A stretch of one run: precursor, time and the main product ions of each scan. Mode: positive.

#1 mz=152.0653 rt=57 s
97.9895 → 5, 110.0578 → 11, 128.0181 → 4, 129.0354 → 5, 129.0612 → 8,
131.0380 → 9, 132.0484 → 6, 141.0514 → 7, 142.0551 → 6, 149.0015 → 6,
152.0680 → 100

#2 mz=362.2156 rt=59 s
89.0169 → 3, 152.0687 → 3, 157.0795 → 13, 163.0728 → 21, 199.0286 → 2,
225.1006 → 6, 228.1206 → 100, 229.1249 → 11, 248.1062 → 3, 255.0749 → 2,
261.1234 → 2, 265.0154 → 2, 289.0233 → 2, 293.0683 → 5, 293.1221 → 3,
306.1512 → 2, 331.0876 → 2, 343.0788 → 3

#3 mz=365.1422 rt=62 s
145.0852 → 3, 151.0970 → 3, 176.0862 → 2, 207.0358 → 2, 211.0939 → 2,
214.9543 → 2, 221.0855 → 4, 233.0765 → 23, 234.0758 → 2, 251.0405 → 2,
251.0925 → 2, 289.0247 → 2, 322.1342 → 3, 329.0381 → 3, 329.1702 → 2,
345.1597 → 3, 347.1102 → 2, 365.1370 → 100

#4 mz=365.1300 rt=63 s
129.0497 → 22, 129.0864 → 21, 142.9947 → 19, 157.0871 → 23, 178.9931 → 24,
185.9963 → 19, 191.0531 → 28, 207.0321 → 20, 208.0464 → 34, 233.0798 → 100,
236.0224 → 19, 239.0714 → 28, 246.9790 → 20, 261.1036 → 31, 275.0985 → 22,
303.0808 → 21, 347.1056 → 26, 353.8896 → 23

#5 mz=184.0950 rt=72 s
97.9643 → 7, 99.9388 → 8, 108.9481 → 9, 113.9605 → 16, 117.9513 → 10,
125.0567 → 26, 140.0382 → 11, 141.9556 → 33, 142.9590 → 7, 155.0642 → 7,
159.9682 → 100, 160.9658 → 12, 162.0400 → 11, 165.0853 → 7, 167.1118 → 12,
168.0775 → 8, 174.0344 → 7, 177.9787 → 22

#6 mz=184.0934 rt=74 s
90.9397 → 19, 95.0408 → 7, 97.9519 → 7, 113.9581 → 26, 121.0600 → 8,
125.0559 → 6, 130.9699 → 7, 131.9686 → 13, 136.0045 → 8, 141.0367 → 8,
141.9557 → 24, 154.0629 → 7, 159.9670 → 100, 161.9607 → 7, 163.0714 → 6,
166.0737 → 6, 167.0664 → 6, 168.0751 → 7

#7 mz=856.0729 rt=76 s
193.0465 → 8, 201.0347 → 8, 233.0773 → 82, 235.0548 → 100, 236.0599 → 19,
436.5279 → 8, 440.0057 → 12, 527.8544 → 11, 542.8938 → 9, 638.0354 → 9,
643.9486 → 8, 644.0138 → 34, 644.0928 → 8, 646.0104 → 9, 676.7050 → 8,
693.9437 → 8, 740.3020 → 9, 792.9743 → 10

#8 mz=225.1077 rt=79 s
99.0761 → 4, 105.0308 → 12, 150.9686 → 5, 161.0637 → 8, 161.9679 → 4,
165.0511 → 4, 166.0807 → 8, 166.1206 → 5, 177.0134 → 5, 182.0213 → 5,
182.9426 → 11, 182.9922 → 4, 186.0860 → 5, 190.9476 → 6, 214.0251 → 6,
219.0161 → 5, 225.1086 → 100

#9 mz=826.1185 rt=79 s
188.0698 → 11, 189.0744 → 5, 205.0994 → 17, 206.0961 → 5, 227.0882 → 6,
452.0299 → 6, 455.9977 → 5, 470.0511 → 5, 504.5075 → 5, 543.7065 → 4,
583.9597 → 5, 586.0547 → 6, 621.9517 → 6, 622.0285 → 100, 623.0271 → 27,
623.2257 → 7, 624.0094 → 6, 644.0240 → 6

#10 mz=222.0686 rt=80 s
133.0587 → 49, 146.0122 → 55, 149.0134 → 33, 149.0593 → 35, 159.9817 → 42,
163.0721 → 35, 166.0901 → 86, 168.9585 → 38, 171.0291 → 49, 171.0609 → 33,
179.1022 → 42, 186.0829 → 100, 195.0160 → 56, 198.9481 → 42, 203.0637 → 38,
211.0457 → 40, 219.0577 → 49, 222.0700 → 93

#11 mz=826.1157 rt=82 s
167.9387 → 4, 188.0691 → 17, 188.0939 → 4, 189.0770 → 4, 201.1284 → 3,
205.0959 → 20, 206.0968 → 6, 227.1206 → 3, 235.0567 → 3, 349.9618 → 3,
430.9639 → 3, 503.4304 → 4, 621.8089 → 5, 622.0272 → 100, 623.0324 → 11,
644.0023 → 4, 650.1524 → 4, 717.0112 → 3

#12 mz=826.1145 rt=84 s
188.0669 → 13, 205.0957 → 38, 206.0976 → 3, 227.9265 → 3, 368.8460 → 3,
477.9798 → 3, 533.5222 → 3, 558.0132 → 6, 564.9745 → 3, 575.0504 → 3,
584.9914 → 3, 604.2134 → 4, 607.8599 → 3, 615.0608 → 3, 622.0266 → 100,
623.0349 → 22, 624.0325 → 6, 657.0250 → 3

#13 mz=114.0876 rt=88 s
90.9440 → 7, 96.0643 → 2, 100.9467 → 4, 108.9483 → 3, 114.0875 → 100

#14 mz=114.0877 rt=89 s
90.9428 → 10, 96.0762 → 4, 101.0057 → 3, 112.0745 → 3, 114.0870 → 100

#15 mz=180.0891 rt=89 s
111.9635 → 4, 122.0477 → 6, 130.0266 → 6, 135.0500 → 5, 143.1023 → 10,
151.0130 → 4, 155.0326 → 6, 157.0464 → 4, 157.9752 → 5, 168.0888 → 4,
169.0854 → 4, 171.0122 → 4, 171.0839 → 100, 172.0844 → 6, 173.0375 → 5,
175.0289 → 4, 177.0076 → 4, 180.0900 → 78

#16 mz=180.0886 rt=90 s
83.0810 → 4, 107.0803 → 8, 121.0952 → 3, 136.0724 → 3, 140.9495 → 3,
143.1054 → 12, 144.0584 → 4, 155.0274 → 3, 157.0447 → 3, 159.0293 → 4,
159.0827 → 3, 161.0084 → 4, 162.0542 → 3, 162.0822 → 11, 168.0874 → 8,
171.0844 → 100, 178.0929 → 3, 180.0901 → 88

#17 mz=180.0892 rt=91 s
84.9567 → 2, 106.0363 → 2, 124.0467 → 2, 127.0051 → 2, 133.0177 → 2,
135.0546 → 2, 143.1054 → 7, 150.0599 → 6, 155.0373 → 6, 161.0926 → 2,
162.0818 → 10, 162.8057 → 2, 168.0889 → 5, 168.9719 → 2, 169.0629 → 3,
171.0844 → 100, 173.0784 → 2, 180.0887 → 66

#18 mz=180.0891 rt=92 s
118.0423 → 3, 124.0468 → 4, 125.0923 → 7, 127.0527 → 3, 139.9636 → 3,
143.1037 → 15, 144.0598 → 8, 145.0615 → 3, 150.0861 → 4, 151.0373 → 4,
159.0285 → 4, 159.0817 → 3, 161.9820 → 3, 162.1028 → 3, 168.0828 → 3,
171.0848 → 100, 174.8322 → 3, 180.0894 → 85

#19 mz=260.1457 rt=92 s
79.0498 → 4, 86.0937 → 19, 107.0838 → 9, 132.1003 → 25, 143.1025 → 32,
171.0850 → 70, 180.0903 → 100, 181.0898 → 7, 182.0916 → 5, 188.9889 → 4,
190.9848 → 5, 194.9918 → 5, 199.0612 → 6, 201.0011 → 4, 215.0296 → 12,
217.0737 → 7, 243.0342 → 9, 244.1152 → 5

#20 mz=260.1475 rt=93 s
83.0474 → 4, 86.0910 → 12, 125.0937 → 13, 132.0977 → 12, 132.9579 → 6,
143.1035 → 30, 144.9572 → 4, 162.0795 → 5, 171.0850 → 62, 172.0947 → 10,
175.0187 → 5, 180.0890 → 100, 182.0893 → 9, 189.0951 → 4, 198.1120 → 6,
215.0366 → 6, 217.0814 → 8, 243.0324 → 8

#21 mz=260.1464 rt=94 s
125.0941 → 12, 132.0995 → 22, 143.1023 → 38, 160.9873 → 5, 162.0803 → 5,
171.0830 → 54, 180.0889 → 100, 184.9880 → 5, 195.0089 → 5, 198.1142 → 6,
199.0743 → 5, 217.0735 → 9, 231.0454 → 5, 231.0787 → 10, 235.0887 → 8,
241.0381 → 6, 243.0181 → 6, 251.0809 → 5

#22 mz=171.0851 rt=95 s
81.0678 → 6, 85.0578 → 8, 107.0807 → 15, 109.0373 → 9, 118.9381 → 6,
125.0575 → 10, 125.9849 → 6, 139.0013 → 9, 142.9635 → 6, 148.9596 → 6,
152.0208 → 8, 153.0912 → 5, 162.0787 → 9, 169.0315 → 5, 171.0826 → 100

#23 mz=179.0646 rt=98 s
108.9803 → 31, 134.9680 → 46, 139.9567 → 37, 141.0194 → 35, 144.0623 → 52,
147.0444 → 56, 150.9441 → 35, 155.9775 → 59, 156.0951 → 65, 162.0451 → 39,
170.0592 → 41, 171.0828 → 100, 173.0142 → 56

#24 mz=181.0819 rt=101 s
89.9018 → 5, 108.9499 → 5, 111.9677 → 5, 113.9591 → 6, 114.9331 → 8,
125.0555 → 5, 141.0456 → 5, 141.9547 → 12, 157.9672 → 5, 159.9689 → 22,
163.0748 → 7, 164.0763 → 7, 166.9785 → 6, 173.0507 → 10, 181.0793 → 100

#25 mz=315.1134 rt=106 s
105.0292 → 13, 132.9548 → 2, 149.0576 → 100, 150.0594 → 15, 157.0847 → 3,
181.0814 → 4, 182.0480 → 2, 183.1027 → 2, 201.0526 → 2, 203.0005 → 2,
212.0116 → 2, 285.0668 → 2, 298.9712 → 2, 313.1222 → 4

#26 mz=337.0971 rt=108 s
98.9810 → 3, 159.1144 → 3, 165.0956 → 5, 173.0504 → 3, 181.0811 → 100,
182.0809 → 3, 182.0919 → 3, 192.0747 → 4, 217.0721 → 2, 228.9757 → 4,
236.0676 → 3, 256.0862 → 3, 257.0944 → 3, 261.0656 → 5, 262.0603 → 3,
282.8979 → 3, 290.1165 → 4, 335.2182 → 3

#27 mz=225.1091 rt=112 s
149.0909 → 5, 155.0773 → 6, 163.0665 → 8, 169.0224 → 5, 171.0953 → 6,
172.0717 → 8, 178.0772 → 9, 179.0174 → 6, 181.0148 → 6, 198.0644 → 5,
202.9718 → 5, 207.0725 → 7, 207.0993 → 6, 207.1441 → 7, 209.1187 → 10,
209.1547 → 5, 210.9668 → 7, 225.1101 → 100

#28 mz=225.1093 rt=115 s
93.0271 → 6, 93.0691 → 6, 121.0259 → 8, 127.1102 → 5, 133.0986 → 5,
135.0188 → 5, 145.0547 → 6, 157.9898 → 5, 161.9529 → 5, 169.0594 → 4,
181.0524 → 5, 182.9459 → 4, 183.0158 → 4, 184.9369 → 6, 187.9716 → 5,
193.0453 → 6, 207.0984 → 10, 225.1092 → 100

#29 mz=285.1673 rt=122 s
101.0574 → 6, 105.0300 → 8, 151.0032 → 6, 155.1437 → 7, 156.0750 → 6,
161.0963 → 6, 176.9994 → 8, 185.0800 → 5, 187.0284 → 5, 195.1106 → 5,
198.0446 → 7, 223.0011 → 6, 223.0602 → 11, 225.1031 → 12, 231.0163 → 12,
254.0800 → 7, 283.1545 → 11, 285.1677 → 100

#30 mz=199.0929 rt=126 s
97.0610 → 4, 99.0410 → 4, 113.0556 → 4, 119.0692 → 8, 132.0457 → 6,
139.0759 → 8, 152.0641 → 8, 159.9614 → 4, 163.0731 → 4, 165.0933 → 10,
166.0628 → 8, 176.9731 → 4, 177.0087 → 4, 181.0620 → 6, 181.0840 → 22,
182.0895 → 4, 183.1017 → 9, 199.0920 → 100

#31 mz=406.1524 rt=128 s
123.0363 → 9, 158.0966 → 9, 163.0722 → 9, 167.0616 → 8, 173.0537 → 9,
187.0493 → 8, 193.0449 → 10, 221.0962 → 11, 223.0935 → 26, 249.0444 → 13,
257.0674 → 8, 260.1061 → 12, 291.0854 → 10, 303.0836 → 100, 304.0948 → 30,
305.0968 → 16, 337.0754 → 9, 389.1668 → 8

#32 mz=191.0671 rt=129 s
118.0768 → 11, 121.9619 → 7, 123.0784 → 8, 126.9529 → 9, 137.0967 → 7,
144.0992 → 100, 146.0347 → 6, 155.0883 → 6, 158.0586 → 12, 161.0650 → 11,
163.0771 → 5, 167.9613 → 6, 172.0361 → 8, 172.0941 → 9, 191.0660 → 23

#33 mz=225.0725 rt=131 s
95.0816 → 11, 97.0989 → 6, 141.0872 → 9, 143.1038 → 7, 152.0440 → 7,
155.0708 → 9, 164.0402 → 6, 166.0144 → 9, 171.1202 → 6, 179.0624 → 6,
181.1257 → 14, 182.9794 → 7, 197.0908 → 7, 207.1357 → 16, 209.0753 → 7,
209.1479 → 8, 213.0368 → 6, 225.0718 → 100

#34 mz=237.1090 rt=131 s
97.0570 → 7, 105.0310 → 6, 121.0299 → 6, 136.0580 → 7, 161.0985 → 7,
163.0345 → 6, 163.0737 → 17, 175.0333 → 8, 175.1078 → 6, 176.0848 → 7,
187.0441 → 10, 205.1115 → 8, 213.9187 → 6, 220.0593 → 10, 221.1152 → 6,
233.0542 → 8, 235.0936 → 10, 237.1078 → 100

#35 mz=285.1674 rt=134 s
116.0684 → 3, 125.0525 → 3, 133.0836 → 3, 161.0569 → 2, 185.0795 → 4,
211.0958 → 3, 225.0892 → 5, 226.1040 → 2, 239.0663 → 2, 249.0649 → 2,
253.0852 → 19, 267.1252 → 3, 267.1591 → 9, 268.1635 → 2, 269.1419 → 3,
283.1154 → 4, 283.1503 → 43, 285.1673 → 100

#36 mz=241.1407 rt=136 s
83.0314 → 4, 85.0531 → 4, 99.0354 → 6, 105.0298 → 5, 135.0800 → 9,
165.0876 → 4, 179.0676 → 5, 182.0425 → 4, 189.9808 → 4, 191.0140 → 4,
201.0241 → 6, 201.0805 → 5, 202.0124 → 4, 211.0868 → 4, 217.0298 → 4,
219.0434 → 8, 225.1576 → 4, 241.1398 → 100

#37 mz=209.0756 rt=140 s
93.0266 → 4, 93.0693 → 5, 99.0456 → 4, 105.0645 → 4, 121.0968 → 4,
133.0902 → 5, 135.0795 → 15, 149.0559 → 40, 151.0514 → 4, 153.0853 → 4,
153.1239 → 4, 167.0919 → 5, 169.1208 → 7, 177.0569 → 5, 191.0730 → 6,
193.0874 → 4, 200.0758 → 4, 209.0754 → 100

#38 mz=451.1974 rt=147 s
137.0528 → 49, 167.0682 → 59, 169.0453 → 35, 175.0730 → 49, 205.0802 → 40,
220.0951 → 33, 237.1129 → 54, 267.1595 → 34, 281.1318 → 100, 282.1495 → 35,
284.1387 → 36, 297.1122 → 47, 335.0661 → 35, 346.1631 → 35, 347.1494 → 64,
421.1891 → 57, 449.1637 → 39, 449.2214 → 34

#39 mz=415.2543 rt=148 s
89.0557 → 72, 133.0831 → 100, 134.0855 → 9, 149.0593 → 4, 177.1099 → 54,
221.1393 → 10, 222.1429 → 4, 233.0808 → 5, 239.1317 → 5, 249.1174 → 6,
283.1759 → 10, 327.2086 → 7, 371.2368 → 8, 372.2217 → 4, 406.1780 → 5,
413.2140 → 8, 413.2724 → 5, 415.2566 → 66

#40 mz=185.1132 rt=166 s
114.9573 → 3, 120.0835 → 3, 124.0957 → 3, 138.0567 → 3, 139.1052 → 4,
141.9553 → 4, 142.1310 → 9, 142.9551 → 3, 145.0630 → 3, 149.0071 → 5,
149.0883 → 4, 155.0550 → 3, 155.1043 → 3, 162.0692 → 8, 167.1043 → 6,
172.0505 → 4, 181.0223 → 4, 185.1129 → 100

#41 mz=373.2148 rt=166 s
89.0574 → 5, 109.0966 → 12, 119.0833 → 8, 121.1010 → 3, 133.0971 → 10,
135.1136 → 26, 137.0922 → 9, 151.1451 → 3, 165.1650 → 5, 166.0912 → 4,
175.1457 → 14, 176.1448 → 3, 191.1421 → 10, 193.1570 → 42, 194.1595 → 5,
209.1518 → 4, 211.1686 → 100, 212.1698 → 10

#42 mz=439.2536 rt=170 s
89.0555 → 92, 133.0837 → 100, 144.0743 → 57, 155.0972 → 10, 166.0880 → 46,
167.0946 → 9, 175.0932 → 16, 177.1104 → 68, 188.1028 → 73, 199.1231 → 9,
210.1138 → 48, 221.1389 → 29, 232.1307 → 17, 254.1412 → 9, 265.1639 → 9,
283.1765 → 8, 437.2142 → 16, 437.2493 → 17

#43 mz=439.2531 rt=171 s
89.0547 → 52, 109.0968 → 11, 133.0843 → 40, 144.0744 → 44, 149.0724 → 10,
166.0871 → 48, 175.0946 → 12, 177.1091 → 36, 188.0700 → 13, 188.1040 → 22,
210.1149 → 10, 221.1074 → 10, 221.1348 → 11, 397.1341 → 10, 429.1479 → 10,
437.1720 → 12, 437.2154 → 61, 437.2529 → 100

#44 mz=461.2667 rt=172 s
89.0551 → 79, 133.0847 → 66, 134.0863 → 11, 144.0742 → 75, 155.0946 → 13,
166.0886 → 100, 177.1101 → 49, 188.1026 → 64, 189.1015 → 8, 210.1145 → 44,
221.1390 → 27, 232.0628 → 8, 232.1288 → 26, 254.1405 → 8, 265.1577 → 12,
276.1522 → 12, 327.2014 → 7, 407.2111 → 7

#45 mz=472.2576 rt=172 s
89.0559 → 4, 133.0831 → 2, 144.0726 → 5, 166.0890 → 4, 177.1072 → 2,
188.1014 → 4, 232.1245 → 2, 254.1396 → 2, 265.1425 → 4, 276.1523 → 1,
283.1489 → 2, 461.2656 → 4, 461.7645 → 2, 469.2444 → 6, 469.2769 → 8,
469.7478 → 8, 470.2691 → 2, 472.2578 → 100

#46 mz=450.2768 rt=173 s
87.0405 → 13, 89.0553 → 41, 127.0692 → 17, 133.0831 → 100, 155.0995 → 18,
165.0930 → 12, 168.1065 → 36, 177.1120 → 48, 199.1206 → 15, 199.1555 → 13,
200.1346 → 15, 203.1479 → 11, 221.1433 → 12, 265.1410 → 11, 277.1477 → 13,
337.1741 → 12, 381.2103 → 11, 434.1814 → 13

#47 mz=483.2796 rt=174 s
87.0404 → 10, 89.0556 → 100, 133.0830 → 93, 144.0748 → 55, 166.0884 → 70,
175.0943 → 8, 177.1111 → 55, 178.1124 → 9, 188.1019 → 59, 210.1153 → 51,
221.1416 → 17, 232.1309 → 22, 254.1459 → 12, 265.1391 → 8, 283.1651 → 8,
480.7521 → 9, 481.2385 → 25, 481.2797 → 30

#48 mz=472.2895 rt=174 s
80.0498 → 14, 87.0415 → 15, 89.0548 → 75, 102.0638 → 11, 124.0774 → 25,
133.0836 → 100, 146.0940 → 7, 155.0970 → 30, 166.0885 → 7, 177.1112 → 79,
199.1230 → 28, 221.1412 → 18, 233.0750 → 7, 263.1265 → 9, 265.1422 → 8,
469.2793 → 16, 470.2418 → 9, 470.2824 → 11

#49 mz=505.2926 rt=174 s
89.0551 → 99, 90.0588 → 9, 133.0828 → 100, 134.0869 → 11, 144.0753 → 57,
155.0984 → 10, 166.0878 → 76, 175.0935 → 12, 177.1116 → 45, 178.1164 → 9,
188.1022 → 84, 199.1236 → 18, 210.1165 → 38, 221.1393 → 28, 232.1271 → 38,
254.1438 → 19, 276.1577 → 9, 505.2899 → 22

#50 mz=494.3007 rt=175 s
80.0497 → 11, 89.0554 → 64, 102.0627 → 14, 124.0782 → 25, 133.0830 → 100,
134.0863 → 11, 146.0918 → 8, 151.0366 → 15, 155.0983 → 36, 166.0860 → 7,
177.1111 → 45, 199.1261 → 16, 221.1394 → 30, 243.1502 → 11, 283.1500 → 11,
491.2594 → 11, 491.7648 → 7, 492.2702 → 9

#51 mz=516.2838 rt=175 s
89.0557 → 1, 127.0351 → 1, 133.0848 → 4, 144.0744 → 2, 163.0564 → 1,
188.1013 → 3, 191.1405 → 4, 210.1168 → 2, 221.1372 → 1, 232.1276 → 1,
254.1469 → 1, 307.1525 → 2, 505.2906 → 4, 505.7948 → 2, 513.2748 → 8,
513.7728 → 5, 514.2883 → 2, 516.2840 → 100

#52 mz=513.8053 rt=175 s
89.0559 → 81, 133.0834 → 91, 144.0746 → 69, 166.0889 → 85, 177.1105 → 40,
181.0520 → 35, 188.1043 → 62, 191.1470 → 31, 209.1515 → 100, 210.1156 → 85,
211.1665 → 36, 221.1355 → 38, 232.1305 → 32, 233.0806 → 32, 307.1550 → 40,
505.2910 → 95, 505.7891 → 52, 511.3271 → 37

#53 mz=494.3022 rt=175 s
89.0545 → 60, 102.0633 → 16, 124.0771 → 17, 133.0824 → 100, 155.0999 → 28,
177.1111 → 43, 199.1234 → 19, 221.1415 → 19, 233.0779 → 13, 243.1510 → 20,
267.0521 → 15, 281.1331 → 19, 283.1529 → 36, 301.0966 → 57, 304.0305 → 13,
319.1039 → 14, 393.1412 → 13, 459.1357 → 20

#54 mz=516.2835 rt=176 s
87.0382 → 4, 89.0548 → 25, 102.0639 → 7, 124.0768 → 9, 133.0831 → 38,
146.0918 → 4, 155.0972 → 12, 177.1114 → 25, 191.1411 → 12, 199.1245 → 12,
209.1523 → 9, 211.1693 → 8, 221.1365 → 8, 233.0762 → 8, 243.1520 → 4,
307.1501 → 7, 513.7711 → 5, 516.2843 → 100

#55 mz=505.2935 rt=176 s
89.0537 → 26, 133.0820 → 30, 144.0739 → 21, 166.0879 → 31, 188.1030 → 21,
215.0255 → 14, 233.0768 → 24, 249.0417 → 12, 267.0531 → 30, 285.0629 → 23,
293.1375 → 13, 295.0475 → 100, 295.1909 → 21, 296.0528 → 13, 299.0603 → 14,
313.0600 → 73, 317.0655 → 15, 459.1419 → 16

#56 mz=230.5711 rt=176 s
105.0294 → 100, 106.0320 → 8, 145.0181 → 3, 149.0572 → 31, 150.0608 → 16,
160.9890 → 4, 163.0266 → 16, 179.0020 → 16, 181.0369 → 9, 195.0525 → 3,
197.0094 → 32, 198.0155 → 3, 207.0522 → 21, 212.0966 → 4, 215.0222 → 27,
216.0209 → 3, 225.0632 → 15

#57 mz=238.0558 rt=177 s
101.0555 → 7, 105.0285 → 100, 106.0330 → 9, 123.0777 → 12, 124.0323 → 6,
149.0590 → 96, 150.0616 → 24, 151.1071 → 9, 163.0697 → 18, 182.9775 → 8,
194.9772 → 8, 196.9481 → 6, 200.9882 → 14, 212.9858 → 18, 220.9894 → 7,
221.1174 → 14, 222.1210 → 12, 231.9967 → 6

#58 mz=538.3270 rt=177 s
80.0502 → 7, 87.0393 → 10, 89.0553 → 70, 102.0627 → 11, 124.0769 → 10,
133.0838 → 100, 134.0878 → 11, 146.0914 → 13, 155.0966 → 26, 164.1022 → 7,
175.0949 → 11, 177.1115 → 65, 178.1143 → 10, 199.1266 → 20, 221.1358 → 36,
230.0697 → 11, 477.2436 → 7, 535.2807 → 15

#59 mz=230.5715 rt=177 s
105.0293 → 100, 106.0341 → 8, 149.0599 → 21, 150.0614 → 20, 160.9888 → 14,
163.0263 → 7, 175.1470 → 10, 178.9993 → 8, 181.0358 → 10, 193.1573 → 15,
197.0114 → 17, 207.0528 → 25, 208.0550 → 8, 210.0757 → 8, 215.0196 → 22,
216.0222 → 5, 219.0587 → 5, 225.0619 → 19

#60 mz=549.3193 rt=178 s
80.0513 → 3, 89.0551 → 13, 133.0833 → 21, 144.0760 → 6, 166.0873 → 4,
177.1097 → 9, 188.1031 → 11, 210.1167 → 6, 221.1329 → 5, 232.1303 → 6,
233.0778 → 12, 254.1411 → 4, 265.1620 → 4, 337.1040 → 100, 337.1645 → 5,
338.1042 → 16, 339.1088 → 5, 547.2759 → 5

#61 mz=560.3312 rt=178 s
80.0493 → 8, 87.0384 → 15, 89.0553 → 59, 102.0645 → 14, 124.0777 → 18,
131.0678 → 10, 133.0831 → 100, 134.0880 → 8, 146.0913 → 12, 155.0971 → 34,
177.1101 → 75, 178.1143 → 8, 199.1236 → 21, 221.1374 → 38, 243.1510 → 12,
265.1689 → 19, 351.1801 → 17, 351.2134 → 11

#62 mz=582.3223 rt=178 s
89.0545 → 2, 133.0810 → 2, 144.0763 → 1, 166.0854 → 4, 177.1097 → 2,
178.1162 → 1, 210.1111 → 1, 221.1389 → 1, 232.1271 → 1, 254.1429 → 4,
337.2017 → 1, 351.1754 → 1, 571.3305 → 3, 571.8265 → 2, 579.3124 → 9,
579.8188 → 6, 580.3245 → 3, 582.3219 → 100

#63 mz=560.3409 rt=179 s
87.0411 → 14, 89.0548 → 85, 102.0626 → 15, 131.0673 → 14, 133.0827 → 100,
146.0897 → 12, 155.0969 → 56, 175.0928 → 13, 177.1107 → 85, 178.1138 → 12,
199.1221 → 41, 221.1351 → 33, 265.1688 → 14, 335.1839 → 12, 337.1064 → 40,
351.1753 → 22, 351.2091 → 16, 557.2969 → 14

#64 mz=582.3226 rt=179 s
87.0399 → 7, 89.0548 → 32, 102.0643 → 7, 111.0691 → 5, 124.0775 → 7,
131.0686 → 5, 133.0833 → 55, 146.0922 → 6, 155.0969 → 17, 177.1110 → 34,
199.1236 → 13, 221.1370 → 21, 243.1513 → 6, 265.1674 → 4, 571.8322 → 4,
579.3170 → 10, 580.3475 → 9, 582.3214 → 100

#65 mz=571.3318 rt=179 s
89.0551 → 56, 133.0840 → 100, 144.0755 → 37, 166.0888 → 34, 177.1097 → 64,
181.0470 → 20, 184.0731 → 31, 188.1023 → 47, 209.1524 → 18, 210.1119 → 42,
221.1384 → 20, 232.1320 → 20, 254.1434 → 19, 265.1652 → 18, 276.1569 → 32,
365.1359 → 44, 569.3332 → 26, 571.3323 → 52

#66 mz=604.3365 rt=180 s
89.0553 → 4, 133.0836 → 5, 144.0735 → 2, 166.0882 → 1, 177.1107 → 3,
188.1047 → 2, 210.1166 → 3, 221.1378 → 1, 232.1298 → 1, 254.1436 → 2,
351.1794 → 1, 593.3461 → 3, 593.8546 → 3, 594.3485 → 1, 601.3257 → 6,
601.8569 → 8, 602.3563 → 7, 604.3374 → 100

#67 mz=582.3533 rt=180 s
87.0398 → 13, 89.0543 → 33, 124.0771 → 16, 131.0683 → 8, 133.0834 → 100,
146.0933 → 13, 155.0965 → 15, 168.1040 → 8, 177.0892 → 8, 177.1100 → 57,
199.1262 → 24, 221.1372 → 44, 243.1499 → 11, 265.1614 → 10, 337.1039 → 10,
579.3115 → 15, 579.3599 → 13, 580.3522 → 8

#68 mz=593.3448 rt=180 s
89.0550 → 90, 133.0834 → 100, 144.0755 → 52, 155.0974 → 23, 166.0887 → 72,
177.1099 → 48, 188.1028 → 69, 210.1140 → 32, 221.1370 → 20, 232.1290 → 43,
265.1602 → 21, 276.1566 → 21, 335.1802 → 24, 351.1817 → 47, 351.2147 → 19,
589.8149 → 28, 590.3154 → 26, 591.3129 → 19

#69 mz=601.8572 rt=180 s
87.0387 → 12, 89.0552 → 63, 102.0637 → 8, 124.0767 → 8, 133.0830 → 100,
155.0972 → 29, 177.1106 → 81, 178.1109 → 9, 199.1237 → 21, 210.1121 → 8,
221.1385 → 22, 243.1471 → 12, 265.1619 → 16, 365.1324 → 8, 593.3452 → 19,
593.8455 → 14, 598.3642 → 10, 601.8577 → 22

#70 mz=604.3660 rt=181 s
87.0391 → 8, 89.0549 → 52, 102.0633 → 8, 124.0772 → 14, 131.0661 → 8,
133.0829 → 100, 146.0926 → 9, 155.0966 → 31, 168.1060 → 8, 177.1103 → 73,
199.1239 → 25, 221.1382 → 40, 243.1505 → 15, 265.1632 → 12, 277.1019 → 13,
337.1034 → 9, 601.3261 → 8, 601.8586 → 7

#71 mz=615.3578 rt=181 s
89.0580 → 73, 133.0840 → 100, 144.0739 → 54, 166.0882 → 70, 177.1171 → 68,
188.1035 → 88, 221.1378 → 33, 232.1245 → 30, 277.1018 → 64, 305.1382 → 46,
335.1900 → 36, 351.2082 → 38, 417.1582 → 35, 611.8375 → 36, 612.3206 → 37,
613.2238 → 48, 613.3558 → 68, 613.4019 → 34

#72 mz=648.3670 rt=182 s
87.0400 → 6, 89.0555 → 16, 102.0627 → 5, 131.0675 → 6, 133.0835 → 44,
146.0939 → 5, 177.1111 → 22, 199.1237 → 6, 221.1371 → 13, 243.1477 → 7,
309.1893 → 6, 335.1793 → 5, 337.1040 → 18, 645.3480 → 6, 645.8504 → 9,
645.8818 → 10, 646.3884 → 7, 648.3632 → 100

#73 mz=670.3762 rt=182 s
89.0544 → 2, 133.0832 → 1, 135.0788 → 1, 144.0750 → 4, 166.0880 → 2,
177.1116 → 2, 188.1003 → 2, 210.1178 → 2, 219.1288 → 2, 232.1297 → 1,
323.1888 → 1, 659.3865 → 2, 659.8893 → 4, 667.3589 → 6, 667.8928 → 9,
668.3973 → 6, 668.8727 → 2, 670.3761 → 100

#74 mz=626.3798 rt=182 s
89.0554 → 11, 102.0629 → 3, 133.0825 → 15, 146.0909 → 4, 155.0969 → 4,
177.1097 → 15, 199.1246 → 5, 221.1359 → 11, 243.1472 → 5, 261.1522 → 3,
265.1649 → 4, 287.1777 → 3, 541.0085 → 8, 622.0348 → 6, 623.0309 → 100,
623.3436 → 10, 624.0359 → 24, 624.3626 → 3

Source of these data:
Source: Homo sapiens
Mass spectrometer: maXis
Material: skin
Clinical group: healthy
Project: DrugMetabolism
MassIVE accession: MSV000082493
